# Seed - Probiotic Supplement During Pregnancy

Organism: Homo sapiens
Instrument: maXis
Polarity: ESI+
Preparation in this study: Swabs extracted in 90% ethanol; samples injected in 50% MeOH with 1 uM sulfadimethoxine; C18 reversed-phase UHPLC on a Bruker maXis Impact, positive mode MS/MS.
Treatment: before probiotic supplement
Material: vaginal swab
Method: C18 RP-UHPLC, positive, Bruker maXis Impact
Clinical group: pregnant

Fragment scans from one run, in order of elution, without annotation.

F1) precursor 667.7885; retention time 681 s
>30%	667.4538, 667.7886, 668.1228
<10%	666.7824, 667.1194, 667.6069, 667.6657

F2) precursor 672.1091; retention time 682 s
>30%	668.4561, 668.7918, 669.1262
10-30%	668.1219, 672.1154
<10%	667.7842, 669.4601

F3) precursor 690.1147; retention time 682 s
>30%	667.4531, 667.7872, 668.1188, 668.4569
<10%	90.9792, 330.8453, 667.6846, 668.7921, 669.1313, 686.4679, 686.7973, 687.1134, 687.4506

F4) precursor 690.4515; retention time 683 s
>30%	667.4527, 667.7894, 668.1244, 668.4556
10-30%	668.7821
<10%	667.6877, 686.7972, 687.1263, 687.4731

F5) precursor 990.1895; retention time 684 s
>30%	990.1854
<10%	667.7831, 668.1169, 988.6645

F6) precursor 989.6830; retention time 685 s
>30%	989.6825
<10%	667.4456

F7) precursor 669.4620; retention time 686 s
>30%	667.4539, 667.7883

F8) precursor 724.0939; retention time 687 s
>30%	685.4360
10-30%	667.4529, 667.7878, 668.1224, 686.4403
<10%	668.4596, 687.4434

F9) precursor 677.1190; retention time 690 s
>30%	677.1210
10-30%	365.1380
<10%	342.7310, 379.2371, 408.2583, 495.2654, 551.3190, 661.4418, 662.4611

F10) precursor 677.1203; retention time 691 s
>30%	677.1196
10-30%	365.1364
<10%	216.9245, 337.1065, 350.2201, 389.2494, 408.2639, 409.2646, 437.2773, 437.7820, 445.2793, 466.3029, 466.8033, 467.8152, 496.3237, 524.3436, 612.8973, 661.4510, 661.7809, 662.1264

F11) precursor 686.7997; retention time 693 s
>30%	686.8004
<10%	90.9791, 99.0824, 132.9905, 135.0021, 158.9669, 216.9205, 226.9520, 330.8470, 409.2579, 667.4566, 667.7877, 668.1231, 668.4646, 669.1293

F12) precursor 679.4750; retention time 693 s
>30%	676.7841, 677.1180, 677.4531, 677.7906
10-30%	365.1372
<10%	115.0759, 117.0930, 226.9531, 337.1071, 342.2209, 380.2484, 387.2344, 389.2539, 390.2527, 409.7727, 437.2964, 438.2921, 447.2925, 466.8037, 467.3122, 496.3338, 496.8417, 524.3402, 525.3516, 561.3578, 677.5378

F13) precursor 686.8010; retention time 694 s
>30%	686.8018
<10%	667.4566, 667.7865, 668.1243, 668.4556

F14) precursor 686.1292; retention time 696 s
>30%	686.1299
<10%	135.0038, 216.9229, 218.9182, 226.9535, 243.9427, 379.2371, 447.2970, 505.3290, 563.3820, 667.4559, 667.7874, 668.1256, 682.9319, 683.4407

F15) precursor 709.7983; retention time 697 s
>30%	686.8007, 687.1347, 687.4736
10-30%	365.1376, 686.1293, 687.8051, 688.1373
<10%	158.9649, 216.9277, 226.9544, 265.9647, 337.1085, 682.2588, 686.4595, 688.4645, 707.1626, 707.4828, 708.1661

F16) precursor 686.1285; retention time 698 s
>30%	686.1281
<10%	90.9779, 157.1044, 158.9664, 206.8961, 216.9246, 226.9536, 380.2500, 409.2704, 496.3293, 505.3427, 621.4098, 667.0561, 667.4515, 667.7888, 668.1221, 679.4608, 683.2599, 683.5288, 684.0548

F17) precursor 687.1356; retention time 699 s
>30%	687.1354
<10%	685.4330

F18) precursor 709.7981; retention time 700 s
>30%	686.8009, 687.1343, 687.4708
10-30%	687.8005, 688.1368
<10%	365.1354, 686.1255, 688.4704, 706.5053, 707.1612, 708.1699

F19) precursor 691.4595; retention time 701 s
>30%	687.8041, 688.1384, 688.4714
10-30%	687.4688, 691.4597
<10%	226.9513, 687.1342, 688.8130, 689.1411

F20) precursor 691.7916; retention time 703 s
>30%	688.1365, 688.4728, 691.7943
10-30%	687.8109, 688.8088
<10%	158.9661, 216.9257, 226.9531, 265.9659, 661.4460, 667.4487, 668.1418, 687.1352, 687.4736, 689.1489

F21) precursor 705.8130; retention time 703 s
>30%	686.8005, 687.1355, 687.4698
10-30%	687.8082, 705.8090
<10%	129.9887, 226.9543, 365.1378, 688.1396

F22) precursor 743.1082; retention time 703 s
>30%	686.8018, 687.1326, 687.4678
10-30%	226.9543, 687.8085
<10%	129.9913, 216.9247, 264.9304, 265.9629, 686.6988, 686.9031, 688.1486, 688.4800, 688.8069, 741.5190

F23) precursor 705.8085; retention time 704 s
>30%	686.8011, 687.1339, 687.4700
10-30%	687.8040, 705.8092
<10%	158.9679, 226.9525, 365.1392, 688.1344

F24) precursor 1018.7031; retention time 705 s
>30%	1018.7025
10-30%	226.9521
<10%	216.9299, 686.7845, 687.4797

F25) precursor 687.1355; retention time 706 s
>30%	686.8012, 687.1357, 687.4700
<10%	686.4558, 686.8915

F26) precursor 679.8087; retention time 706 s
>30%	117.0931, 175.1348, 313.2004, 380.2464, 389.2504, 409.2686, 409.7724, 438.2894, 447.2965, 467.3105, 467.8130, 496.3317, 496.8340, 505.3353, 525.3491, 554.3704
10-30%	157.1040, 186.1261, 233.1783, 331.2126, 342.2231, 351.2284, 351.7263, 365.1367, 371.2422, 380.7506, 437.2810, 438.7880, 439.2943, 466.3046, 468.3176, 525.8487, 545.3643, 554.8719, 563.3755, 583.3901

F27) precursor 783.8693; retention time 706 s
>30%	783.8718
<10%	158.9645, 216.9275, 218.9229, 226.9535, 686.8073, 687.1404, 687.4688, 687.8039, 764.1902, 764.5218, 781.1876, 782.1865

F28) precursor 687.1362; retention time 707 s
>30%	687.1357
<10%	685.4422

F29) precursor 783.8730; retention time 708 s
>30%	783.8730
<10%	184.8944, 216.9253, 226.9511, 270.9833, 686.7991, 687.1345, 687.4637, 781.1821, 782.1906

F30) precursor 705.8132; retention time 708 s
>30%	686.8010, 687.1341, 687.4711, 705.8102
10-30%	687.8049
<10%	216.9249, 226.9531, 365.1414, 688.1390

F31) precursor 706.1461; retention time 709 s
>30%	686.8007, 687.1355, 687.4673, 706.1461
10-30%	687.8012
<10%	226.9538, 688.1309

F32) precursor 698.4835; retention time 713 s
>30%	696.1335, 696.4672, 696.7971
10-30%	90.9786, 226.9530, 437.2833
<10%	135.0037, 157.1013, 158.9663, 218.9216, 255.9372, 379.7406, 380.2457, 447.3005, 468.3167, 495.8274, 496.3256, 553.3726, 554.3637, 681.1281, 681.4725, 696.6343

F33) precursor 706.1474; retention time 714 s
>30%	706.1462
10-30%	686.7980, 687.1360
<10%	90.9778, 129.9881, 158.9646, 200.9558, 226.9550, 337.1115, 365.1399, 438.2998, 686.6248, 687.4680, 687.8063, 688.1357, 688.4715

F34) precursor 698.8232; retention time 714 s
>30%	696.1340, 696.4676, 696.8003, 697.1349
10-30%	226.9513, 409.2651, 505.3362
<10%	115.0777, 117.0924, 270.9742, 350.2130, 351.2237, 408.2603, 437.2779, 438.2806, 438.7888, 467.3131, 553.3482, 554.8724, 661.7884, 680.7934, 681.4666, 696.3937

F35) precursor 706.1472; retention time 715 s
>30%	706.1467
<10%	90.9794, 129.9852, 216.9219, 226.9541, 365.1372, 447.2907, 467.3119, 686.8013, 687.1362, 687.4677, 687.8077

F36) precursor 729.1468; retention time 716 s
>30%	706.1475, 706.4808, 706.8182
10-30%	226.9525, 686.4420, 686.8125, 705.4806, 705.8077, 707.1507, 707.4850
<10%	158.9666, 218.9189, 685.4346, 687.1208, 707.8214, 726.5946

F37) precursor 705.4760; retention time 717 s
>30%	705.4752
10-30%	686.8024, 687.4687
<10%	158.9668, 197.9763, 216.9248, 218.9221, 226.9523, 342.2238, 365.1350, 409.2696, 679.4504, 687.1358, 687.8015, 688.1353, 702.4879

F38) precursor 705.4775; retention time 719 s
>30%	705.4751
10-30%	226.9521, 686.7941, 687.1354, 687.4651
<10%	90.9780, 158.9661, 200.9536, 216.9238, 218.9155, 265.9607, 365.1362, 380.2471, 447.2942, 496.3344, 525.3380, 680.1098, 687.8090

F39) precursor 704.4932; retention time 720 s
>30%	226.9520, 365.1357, 409.2659, 686.8053
10-30%	90.9791, 129.9872, 135.0040, 158.9695, 216.9285, 362.9235, 409.7662, 525.3542, 619.9782, 679.4501, 687.1319, 687.4653, 687.7997, 701.4749, 701.5849, 702.2474

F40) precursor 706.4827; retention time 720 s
>30%	706.4825
<10%	226.9535, 686.8033, 687.1378, 687.4764
